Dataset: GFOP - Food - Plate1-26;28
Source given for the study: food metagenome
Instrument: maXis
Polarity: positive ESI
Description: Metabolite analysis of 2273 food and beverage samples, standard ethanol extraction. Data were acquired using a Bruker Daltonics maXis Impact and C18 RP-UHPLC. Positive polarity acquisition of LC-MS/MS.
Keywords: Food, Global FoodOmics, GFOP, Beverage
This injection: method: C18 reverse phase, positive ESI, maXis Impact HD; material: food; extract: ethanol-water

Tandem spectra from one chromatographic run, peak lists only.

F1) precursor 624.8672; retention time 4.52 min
169.1309|11
197.1260|7
229.1511|5
477.9814|3
539.9970|10
558.0076|3
622.0188|100
623.0213|17
624.8672|3

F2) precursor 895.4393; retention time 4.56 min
187.1045|17
266.1211|16
323.1656|44
392.1872|52
395.2232|16
410.1967|35
491.2523|27
526.2639|15
543.3064|16
601.3241|68
602.3300|17
640.3566|100
641.3591|36
685.8144|15

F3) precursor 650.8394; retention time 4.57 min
136.0732|12
155.0795|12
173.1265|24
183.1467|16
201.1208|41
213.0833|11
217.1297|11
230.1105|100
231.1123|14
300.1866|26
337.2199|33
365.2129|23
594.3170|15
609.3286|11

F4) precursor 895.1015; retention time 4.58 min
120.0794|14
323.1665|32
392.1872|46
393.1884|16
395.2219|14
410.1975|33
476.2528|18
491.2524|26
509.2657|14
526.2618|12
543.3055|13
640.3566|100
641.3605|33
673.3275|12

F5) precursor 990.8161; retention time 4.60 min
147.0745|48
234.1048|100
323.1666|31
392.1872|37
410.1971|30
480.2754|34
481.2740|28
621.7860|40
622.2856|26
698.3758|31
957.9460|47
958.4457|54
958.9471|39
987.5215|29

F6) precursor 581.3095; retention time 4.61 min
120.0786|100
121.0827|12
129.1002|21
169.0944|16
199.1041|15
217.1309|37
227.1000|29
229.1523|15
245.1252|17
267.1453|45
268.1477|11
295.1397|35
326.1672|13
516.7786|10

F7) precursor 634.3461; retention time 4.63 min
86.0956|6
136.0736|100
137.0761|10
175.1169|8
193.0946|6
221.0888|5
249.1560|52
250.1591|7
277.1499|18
334.1710|18
335.1729|4
371.1857|5
469.2381|4
529.3376|8

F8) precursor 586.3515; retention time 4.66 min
70.0651|5
86.0951|5
183.1469|30
211.1413|53
212.1447|6
217.1304|4
229.1508|5
245.1258|6
263.1353|100
264.1386|15
306.2132|5
324.2242|10
376.2169|6
586.3517|18

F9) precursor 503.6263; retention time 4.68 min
86.0956|7
91.0529|4
119.0472|4
136.0738|100
137.0771|9
193.0946|16
221.0895|6
249.1559|13
253.1625|3
258.1041|4
277.1504|4
334.1719|6
371.1873|4
416.2907|3

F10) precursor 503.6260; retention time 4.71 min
86.0954|13
91.0535|4
119.0482|6
136.0741|100
137.0762|10
147.1123|3
193.0948|14
221.0895|6
249.1579|14
253.1614|4
258.1066|5
334.1729|7
371.1905|4
416.2927|4

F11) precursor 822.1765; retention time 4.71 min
136.0737|100
181.0949|20
183.1469|15
249.1559|17
292.1255|42
405.2085|16
464.7445|19
530.3349|15
567.2854|19
598.7996|17
599.3045|15
680.3329|14
761.4176|29
761.9197|22

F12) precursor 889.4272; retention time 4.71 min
136.0736|44
295.1373|37
323.1675|65
392.1871|100
395.2242|32
410.1984|52
491.2548|35
526.2628|30
572.2352|35
640.3584|96
641.3599|33
677.3025|40
677.8033|31
874.4102|31
